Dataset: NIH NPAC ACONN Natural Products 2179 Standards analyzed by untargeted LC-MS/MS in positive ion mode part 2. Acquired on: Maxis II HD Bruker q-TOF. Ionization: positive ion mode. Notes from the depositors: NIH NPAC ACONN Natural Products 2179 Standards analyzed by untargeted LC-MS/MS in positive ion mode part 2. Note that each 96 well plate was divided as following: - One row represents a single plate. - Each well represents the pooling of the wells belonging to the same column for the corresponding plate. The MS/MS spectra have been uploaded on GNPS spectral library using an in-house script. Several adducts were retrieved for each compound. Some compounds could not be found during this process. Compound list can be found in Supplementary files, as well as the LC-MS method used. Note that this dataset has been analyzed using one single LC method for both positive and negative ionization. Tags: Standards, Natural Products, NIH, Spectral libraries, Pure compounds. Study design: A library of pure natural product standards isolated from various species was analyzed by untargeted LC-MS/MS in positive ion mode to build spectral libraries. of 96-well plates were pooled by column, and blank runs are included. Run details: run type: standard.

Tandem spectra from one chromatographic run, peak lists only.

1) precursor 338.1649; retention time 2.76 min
81.0325 13
91.0552 29
101.9504 33
102.0949 11
103.0564 21
105.0693 66
115.0559 26
117.0707 16
121.0645 14
128.0634 50
129.0708 46
137.9782 12
141.0692 70
143.0880 18
145.0971 11
149.0628 27
152.0607 16
153.0692 87
154.0760 43
155.0601 12
155.0847 11
159.0833 20
165.0719 27
169.1023 68
171.0820 24
179.0868 39
185.0987 16
187.0328 13
187.1137 23
197.0974 100
197.9754 24
215.1097 24
215.9909 20
225.0921 29
243.1010 33
305.0763 19

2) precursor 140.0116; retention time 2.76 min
78.9977 13
79.0207 15
88.9905 28
94.9235 13
97.0082 78
99.0024 100
101.9952 17
104.0139 16
106.9527 14
108.0117 23
108.9769 28
114.0342 20
116.9742 12
117.0163 23
119.0130 12
122.9850 28
123.9944 11
124.9674 44
125.0054 13
125.9722 11
135.9729 11

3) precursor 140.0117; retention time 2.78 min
76.9661 8
78.9958 41
80.9940 32
88.9946 21
97.0082 79
97.9940 15
99.0043 100
103.9991 15
106.9516 8
108.9682 4
109.9793 25
110.0089 16
115.0182 15
119.0165 11
120.9897 12
123.9870 12
124.9437 12
124.9657 22
125.9742 13
127.0064 9
127.9519 10
129.9658 10

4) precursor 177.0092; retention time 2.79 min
76.9984 4
77.9879 4
78.9897 2
86.0035 31
86.9944 16
88.0003 5
91.0546 5
95.0094 100
96.0071 26
97.0040 11
97.9958 2
100.0139 1
104.0152 48
104.1192 1
105.0126 10
106.0120 3
106.9977 2
108.0002 2
108.9931 2
110.9893 1
116.0058 26
117.0030 8
118.0032 11
119.9889 2
125.0123 8
126.0087 10
138.0034 2
138.9954 2
146.0108 5
147.0048 8

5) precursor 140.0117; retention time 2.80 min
78.9967 26
79.0220 8
80.9932 42
81.0147 5
88.9909 19
89.9881 10
97.0077 100
97.0944 9
99.0048 61
101.9929 12
105.9585 8
106.9564 11
119.0150 9
123.9941 7
124.9666 29
125.9742 36
127.9520 6
136.9791 9

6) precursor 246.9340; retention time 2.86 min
78.9953 2
80.0616 3
90.9031 20
108.9135 7
109.9813 5
123.9913 2
125.0018 19
125.9719 8
126.9242 5
140.9983 13
143.0143 33
143.9827 30
146.9335 3
147.0816 5
153.8919 41
153.9725 3
154.9021 2
159.0076 69
167.0663 3
168.0680 5
168.0953 2
168.9190 38
168.9915 20
169.9183 3
171.9068 54
172.9099 4
175.1123 4
178.9664 2
186.9288 100
187.0028 50
189.9182 10
198.0430 2
204.9396 11
209.9433 3
222.9919 2
223.0420 2

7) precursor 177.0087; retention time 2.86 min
76.9980 13
77.9882 6
78.9931 4
86.0020 19
86.9678 3
86.9966 17
87.9985 9
91.0508 5
93.0552 2
95.0094 100
96.0069 35
97.0036 11
98.0040 3
99.0062 6
99.9908 4
104.0146 56
105.0130 14
107.0009 3
108.9959 12
109.9907 6
116.0058 36
117.0036 12
118.0001 17
125.0121 14
126.0090 8
138.0035 5
139.1411 3
146.0069 9
147.0059 11
156.0155 3
159.0009 3

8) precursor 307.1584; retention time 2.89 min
74.9294 82
79.0313 25
91.0556 13
93.0658 19
111.0794 14
117.0701 23
124.9874 16
129.0706 23
131.0538 21
133.0695 17
133.1016 16
142.0794 15
143.0846 24
145.0673 20
147.0901 14
152.9465 45
153.0041 13
155.0185 22
156.9997 14
157.0812 13
161.0917 13
162.1081 32
170.9544 30
171.0121 22
172.0877 14
173.9457 18
177.0181 14
188.9666 68
197.1006 15
201.1266 19
229.1234 18
230.9552 18
239.0050 16
246.9997 13
247.1330 100
305.1058 16

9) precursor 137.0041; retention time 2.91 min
73.8884 3
73.9910 3
77.0032 4
77.9874 21
79.9811 3
80.0137 2
81.9964 3
85.9449 4
85.9827 2
86.0042 27
86.9065 4
86.9928 93
87.9250 4
87.9952 8
89.9805 3
95.0097 100
95.0648 3
95.1131 3
95.9992 76
97.0049 20
97.9956 3
99.0056 2
102.9548 4
103.9922 3
104.0155 57
106.0027 2
107.0027 3
108.0130 2
116.0071 22
120.0022 3
120.9644 4
125.0105 5

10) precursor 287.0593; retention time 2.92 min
111.0016 2
116.0042 2
122.0396 3
123.0517 1
131.0503 1
132.9586 1
134.9964 1
136.0881 1
137.0253 1
139.0337 1
139.0564 2
147.0478 2
151.0475 2
153.0186 13
166.0328 4
167.0338 2
170.0185 2
171.0455 1
171.8980 1
177.0617 3
185.0592 2
193.1400 2
195.0036 2
195.0289 17
196.0459 2
204.0363 2
213.0719 1
219.0331 2
226.0155 2
227.0098 1
227.0286 2
228.1649 2
228.9926 1
245.0455 14
246.0524 1
287.0567 100

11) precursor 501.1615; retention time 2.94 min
208.0618 6
223.0862 1
236.0590 14
237.0627 3
251.0821 100
252.0857 13
501.1597 30

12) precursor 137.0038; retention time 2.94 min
74.9757 3
75.9440 2
77.9322 4
77.9871 23
78.0149 8
78.9903 2
86.0036 24
86.0729 3
86.9922 75
87.9960 11
91.9728 3
95.0091 100
95.0797 3
95.9986 96
97.0055 13
100.9937 4
102.9519 3
104.0148 57
108.0137 2
109.9924 2
116.0059 25
116.0619 7
116.9285 4
118.9484 4
120.0189 1
120.9829 3
125.0138 7
128.9703 3

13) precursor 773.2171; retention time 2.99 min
251.0815 2
273.0645 100
274.0675 13
291.0749 50
292.0780 7
523.1410 6
524.1437 1

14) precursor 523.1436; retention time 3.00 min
91.0545 2
105.0688 2
121.0998 2
148.1232 2
149.0116 2
157.1033 2
164.1317 2
180.0681 2
185.0087 1
185.1352 2
193.1620 2
203.9369 2
251.0089 2
251.0842 10
272.0843 5
273.0650 100
273.1472 4
273.2037 2
273.2906 3
274.0164 3
274.0646 16
278.3052 2
291.0757 69
291.1177 2
291.2130 1
292.0806 13
307.1561 2
314.0617 2
325.1403 1
382.7229 3
401.1472 3
402.1299 2
462.2867 2
463.2803 2
476.1273 1
505.2784 2

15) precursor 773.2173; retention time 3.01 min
171.1323 1
251.0803 15
271.1327 1
273.0645 100
274.0659 13
275.0672 2
291.0743 50
292.0768 6
314.0923 1
523.1348 4
524.1423 2
525.1539 1

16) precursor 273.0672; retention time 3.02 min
72.9327 15
76.9220 9
78.9985 19
87.9044 11
96.9530 14
97.0089 9
107.0117 8
123.9766 9
124.9360 8
125.0013 7
126.9869 8
131.0767 12
133.9618 9
136.9375 13
137.9391 10
138.9824 9
141.0148 10
141.9857 13
148.1184 6
151.0033 24
152.9707 16
156.9872 13
157.0089 21
165.9792 12
166.9953 88
170.0023 11
182.9165 8
185.0042 42
194.9907 100
197.9488 10
198.0669 7
198.1148 9
204.9449 9
212.9180 9
213.0003 24
213.9905 8

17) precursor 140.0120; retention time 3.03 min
78.9566 12
78.9962 9
79.0204 21
80.9802 7
86.9927 14
90.9853 12
91.8939 9
92.9845 17
97.0072 76
99.0040 100
106.9563 14
107.9996 21
111.9997 19
117.0104 12
122.9486 14
122.9844 13
124.9665 73
137.9459 9

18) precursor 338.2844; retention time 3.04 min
74.0572 1
84.0466 1
100.0759 1
101.9483 2
103.9538 1
116.0707 6
119.9611 1
123.0906 1
124.0992 1
125.1088 4
136.1046 1
137.1082 1
137.9699 1
142.0867 12
143.0868 1
153.1297 2
154.1336 4
155.9837 2
166.1351 7
167.1366 1
170.1062 1
181.9609 1
182.1676 1
197.9759 1
198.1285 1
199.9721 2
215.9872 3
216.1008 1
217.9822 1
226.1552 30
227.1589 3
228.1916 1
254.2133 1
277.9905 1
321.0803 1
338.2819 100

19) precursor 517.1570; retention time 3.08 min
263.0810 1
291.0788 2
400.1392 1
413.1057 2
428.1302 6
441.1062 2
455.1195 2
456.1235 14
457.1283 4
469.0973 2
471.1486 4
472.1448 2
484.1201 24
485.1212 7
499.1436 100
500.1453 24
501.1497 1
517.1519 10

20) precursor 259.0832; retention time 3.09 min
119.9613 3
154.0565 3
155.0614 3
156.0664 3
160.8894 2
165.0502 3
166.0528 3
170.9628 3
173.0491 2
178.0551 11
179.0610 57
180.0691 2
184.0645 7
185.0615 4
186.0715 4
192.0687 5
193.0590 38
194.0574 4
199.0566 6
200.0675 20
201.0741 3
207.0568 17
214.0647 9
215.0692 18
221.0610 5
227.0827 6
228.0610 5
229.0464 2
229.0654 2
235.0836 3
236.0690 3
243.0677 5
245.0839 12
248.0613 3
250.0741 100
251.0761 3

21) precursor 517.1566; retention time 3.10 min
148.9714 2
166.9832 2
210.9713 1
227.0817 4
291.0716 2
321.0976 1
363.0703 1
413.1046 1
426.1121 1
427.1155 2
428.1284 7
429.1359 2
441.1038 2
455.1181 3
456.1226 19
457.1281 4
458.1236 1
469.0981 5
471.1459 6
472.1481 3
484.1202 33
485.1244 12
499.1436 100
500.1448 26
501.1494 3
517.1584 10

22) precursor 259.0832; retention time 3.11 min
101.9479 8
119.9632 7
136.9525 6
150.9467 3
152.9559 4
153.0456 5
154.9634 5
155.0579 3
156.0689 7
162.9377 4
165.8833 4
166.0602 5
178.0544 14
179.0606 41
180.0555 7
183.0569 4
184.0600 4
185.0633 9
193.0601 37
200.0675 13
201.0703 4
201.9041 4
207.0572 33
212.0609 3
214.0632 14
215.0716 27
221.0589 4
227.0892 4
229.0679 5
236.0756 11
237.1006 4
244.0681 3
245.0853 11
248.0562 4
250.0752 100
259.0849 4

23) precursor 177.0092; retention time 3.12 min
71.0069 2
76.9958 6
77.9949 7
78.9881 4
86.0029 27
86.9944 17
87.9981 2
90.1240 3
91.0546 9
95.0096 100
96.0078 31
96.1000 2
96.9855 3
97.0044 6
97.9872 2
104.0151 31
105.0124 12
107.0020 2
107.9754 2
107.9934 4
108.9972 6
116.0059 21
117.0036 12
118.0018 16
118.9982 5
125.0116 13
126.0084 2
137.0085 2
138.0051 4
146.0071 5
147.0059 19
148.0052 2
158.0160 2

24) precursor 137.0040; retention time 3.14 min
73.9821 3
74.0154 10
76.9990 11
77.9860 18
78.0116 3
78.9888 4
79.0202 3
79.9885 2
85.9210 5
86.0049 35
86.0738 5
86.9931 64
87.9247 2
87.9961 3
90.0000 5
91.0534 2
93.0548 4
95.0098 100
95.9990 84
97.0028 6
99.0073 8
102.1375 3
102.9533 2
104.0136 49
104.1378 3
104.9833 3
105.0088 7
107.0015 8
108.0192 3
108.9803 2
109.9920 3
116.0072 9
118.9927 3
120.9669 3
125.0130 9

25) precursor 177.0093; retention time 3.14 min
76.9977 9
77.9913 9
78.9914 2
80.0159 1
86.0037 32
87.0000 4
87.9962 8
91.0537 9
95.0097 100
95.0984 1
96.0063 28
96.9831 1
97.0060 5
98.0000 2
104.0149 44
104.9478 2
105.0129 11
106.9982 2
107.0282 2
108.9955 8
116.0065 18
117.0038 15
118.0021 11
125.0120 11
127.0042 4
137.0037 4
137.9624 2
138.0009 1
138.9746 2
138.9974 3
146.0074 5
147.0071 5
159.0127 1
174.9825 1

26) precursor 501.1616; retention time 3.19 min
208.0644 5
236.0586 15
237.0611 2
251.0827 100
252.0854 12
501.1579 14

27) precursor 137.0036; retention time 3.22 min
69.9872 2
76.9978 3
77.9859 11
79.0116 2
86.0025 24
86.9644 5
86.9928 80
87.1010 2
87.9162 3
87.9460 5
87.9911 4
89.1230 2
90.9924 2
91.0568 2
95.0100 100
95.9732 2
96.0005 59
99.0080 3
102.9512 2
104.0134 33
105.9379 3
108.0147 7
116.0070 14
117.0057 2
117.9990 2
120.0008 2
120.9625 4
125.0093 2
126.0142 2

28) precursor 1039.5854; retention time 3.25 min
279.1260 13
287.0980 8
289.1127 31
291.1176 7
305.1132 34
306.1127 14
307.1226 70
323.1181 100
324.1219 52
325.1335 28
326.1361 7
327.1500 8
341.1241 20
343.1481 7
503.2442 23
519.2433 17
520.2570 9
521.2592 37
523.2307 10
536.2410 6
537.2577 79
538.2576 45
539.2597 59
540.2742 28
556.2787 6
557.2809 81
558.2731 11
559.2922 7
575.3043 14
616.1008 6
652.2482 8
657.9472 13
679.0513 7
788.4142 7
789.4324 27
790.4434 7

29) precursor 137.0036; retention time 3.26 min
71.0069 3
76.9996 7
77.9869 29
78.0878 2
79.0186 2
82.8919 3
86.0030 57
86.9930 97
87.9281 4
87.9982 10
88.8961 4
94.8599 3
95.0098 100
95.1255 3
95.9978 61
96.9887 3
97.0057 18
98.0003 3
100.0026 10
104.0141 54
105.0009 3
108.0114 3
116.0063 19
116.9948 3
117.1309 3
118.9536 6
120.9466 3
120.9661 3
125.0135 7

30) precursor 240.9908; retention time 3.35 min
79.0140 4
84.9591 100
85.9640 3
102.9722 33
120.9797 3
121.9901 5
122.0694 5
130.0059 4
134.9135 3
138.9850 5
140.0081 7
152.9926 5
158.0646 8
162.9729 11
163.9854 4
172.0532 5
180.9600 6
180.9853 45
190.0366 6
198.9948 18
200.0073 5
200.0999 4
202.0741 4
235.9601 3
239.0087 5

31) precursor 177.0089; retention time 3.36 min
74.9600 1
74.9776 1
76.9973 6
77.9906 3
79.0233 1
86.0025 26
86.9966 17
87.9957 5
91.0415 1
91.0533 1
95.0095 100
96.0068 31
97.0047 9
99.9889 2
102.9516 2
104.0147 41
105.0124 11
106.0096 3
106.9997 2
108.9943 5
116.0066 14
117.0038 6
118.0014 4
125.0110 5
126.0099 10
136.9593 2
146.0075 5
147.0066 6
156.9821 2

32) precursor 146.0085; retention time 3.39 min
70.9322 5
71.9263 7
74.9768 6
76.9987 8
77.9869 19
78.9909 15
86.0031 23
86.9925 61
87.9229 5
87.9927 21
88.9668 5
89.9392 8
89.9983 5
90.9478 25
95.0094 100
95.9985 64
97.9852 12
98.9645 7
100.9395 7
104.0129 56
104.9103 6
108.9593 12
113.0178 10
116.0028 5
116.9115 9
117.9102 5
118.9252 4
118.9713 9
120.9639 6
125.9338 5
125.9649 10
134.9196 19
136.9267 7
137.9090 6
137.9296 4

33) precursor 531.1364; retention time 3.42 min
197.0715 17
198.0774 11
213.0687 5
215.0809 36
216.0880 3
237.0728 3
243.0772 6
251.0856 4
279.0765 4
295.0436 4
295.0732 11
401.0807 3
414.1161 8
415.1096 4
416.1228 10
429.1106 8
431.1529 4
432.1511 4
442.1009 4
443.1219 11
444.1264 5
445.1186 4
457.1294 22
458.1434 11
459.1471 29
460.1441 9
470.1093 6
475.1412 9
487.1416 27
488.1144 3
488.1470 6
498.0953 7
503.1413 24
504.1388 5
513.1209 8
531.1307 100

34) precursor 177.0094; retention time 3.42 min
76.9977 11
77.9854 4
86.0018 25
86.9945 17
87.9977 9
91.0534 11
95.0099 100
95.9824 3
96.0075 49
97.0023 18
98.9949 2
100.9826 3
101.9822 3
103.8500 2
104.0155 48
105.0116 15
106.9997 4
107.9994 4
108.9961 9
109.9898 8
110.9861 6
116.0058 25
117.0026 18
117.9999 10
118.9514 2
121.9284 2
122.0970 2
125.0102 17
126.0087 14
127.0081 4
146.0082 6
147.0064 13

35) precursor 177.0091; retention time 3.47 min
76.9984 5
77.9874 6
86.0036 32
86.9949 21
87.9983 7
91.0538 8
92.9760 2
93.0416 2
95.0092 100
95.9756 1
96.0067 26
97.0028 8
99.9917 1
104.0151 55
105.0118 10
105.0335 2
106.0109 7
107.0051 2
107.9993 5
113.0178 2
116.0064 24
116.0791 2
117.0049 15
118.0006 14
125.0114 19
126.0092 6
135.0152 2
138.9737 2
146.0076 5
147.0060 10

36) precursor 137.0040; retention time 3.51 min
72.9373 2
74.9265 3
76.9979 5
77.9869 12
86.0044 29
86.9924 57
87.9283 7
87.9899 8
90.0055 6
95.0099 100
95.0420 4
95.1067 5
95.9239 4
95.9987 66
97.0007 5
97.9962 6
99.0065 9
99.1371 8
102.9602 4
103.9892 4
104.0135 62
105.0131 6
106.9445 2
107.0481 2
116.0057 18
118.9501 9
120.0006 5

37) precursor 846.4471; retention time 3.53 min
107.0853 9
110.9690 2
111.0451 5
119.0862 100
120.0891 8
129.0532 4
135.0809 67
136.0641 2
136.0863 4
136.9765 2
147.0646 2
154.9786 2
232.9977 2
248.9177 2
256.1007 2
261.1472 2
263.0959 3
281.1296 15
290.1886 2
290.9570 2
297.1206 2
305.0807 2
345.1524 2
355.2346 4
415.2157 66
415.2762 2
416.2202 12
427.2105 3
432.2409 5
433.2467 2
437.1969 6
461.0826 2
510.1971 2
543.6726 2
767.9865 2
776.4528 3

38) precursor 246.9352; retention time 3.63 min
87.9061 6
90.9023 27
91.0533 8
94.9695 6
99.0061 4
105.0694 7
108.9135 7
115.0518 6
117.0661 5
125.0041 7
126.9179 4
131.0865 6
133.1023 4
140.9990 18
142.9751 5
143.0097 31
143.9853 30
153.8941 36
153.9654 9
155.0553 4
159.0085 48
159.1189 5
165.1134 4
168.9181 51
168.9917 8
171.9039 84
173.9012 6
181.1046 5
186.9289 100
187.0021 36
187.1498 16
187.9313 5
188.1540 4
189.9138 23
204.9408 5
215.1458 5

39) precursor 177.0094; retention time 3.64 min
76.9974 9
78.0019 2
79.0216 3
86.0026 30
86.9927 9
88.0029 4
91.0552 9
95.0094 100
96.0051 27
97.0037 14
98.0035 2
99.9934 4
104.0142 46
105.0117 14
106.0122 3
106.9985 5
108.0702 2
108.9958 3
116.0060 9
116.0831 2
117.0011 9
118.0012 6
125.0111 11
126.0096 5
129.0135 2
130.0803 2
137.0047 3
138.0006 3
146.0095 5
147.0065 13

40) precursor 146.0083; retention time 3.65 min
70.9796 8
72.9351 12
79.0655 6
81.0162 9
86.0049 39
86.9770 10
86.9936 42
87.9234 8
88.8719 6
88.9130 5
88.9692 5
90.9490 21
95.0094 100
95.0546 8
95.9966 43
100.9438 5
104.0147 84
106.9671 8
109.9903 6
116.9118 6
116.9743 5
120.9385 4
122.9143 5
129.0019 6
134.9209 6
135.9078 6
136.9134 4
